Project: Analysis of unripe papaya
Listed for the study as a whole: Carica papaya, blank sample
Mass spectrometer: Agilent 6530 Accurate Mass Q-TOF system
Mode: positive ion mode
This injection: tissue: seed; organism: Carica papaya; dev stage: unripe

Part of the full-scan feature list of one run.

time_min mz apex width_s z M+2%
1.97 449.165 1.8e3 4 - -
1.97 323.113 1.7e3 2 - -
1.97 664.116 1.6e3 3 - -
1.97 225.085 3.1e3 4 - -
1.97 316.051 2.0e3 6 - -
1.97 595.112 1.9e3 2 1 41
1.97 290.573 1.4e3 7 - -
1.98 489.187 3.0e3 5 - -
1.98 284.083 2.6e3 2 - -
1.98 230.103 1.6e3 2 - -
1.98 397.037 1.2e3 1 - -
1.98 561.143 1.5e3 7 - -
1.98 270.117 1.4e3 4 - -
1.98 90.054 1.4e3 4 - -
1.98 592.190 1.3e3 1 - -
1.98 191.099 3.3e3 4 - -
1.98 328.104 3.0e3 4 - -
1.98 294.115 2.2e3 4 - -
1.98 418.153 1.7e3 7 - -
1.98 411.093 1.7e3 4 - -
1.98 561.042 1.4e3 4 - -
1.99 104.070 3.1e3 4 - -
1.99 821.153 2.4e3 8 1 -
1.99 206.102 1.4e3 4 - -
1.99 762.243 3.0e3 3 2 -
1.99 807.175 2.6e3 8 - -
1.99 246.095 2.5e3 5 - -
1.99 591.187 2.4e3 5 2 -
1.99 363.610 1.5e3 3 - -
1.99 156.071 1.4e3 3 - -
1.99 598.693 1.4e3 5 2 -
1.99 146.076 1.3e3 4 - -
1.99 512.147 1.2e3 3 - -
1.99 353.149 1.2e3 5 - -
2.00 150.066 1.9e3 3 - -
2.00 366.107 1.5e3 3 - -
2.00 384.086 1.3e3 4 - -
2.00 162.106 3.4e3 3 - -
2.00 355.607 2.1e3 2 - -
2.00 146.051 1.8e3 3 - -
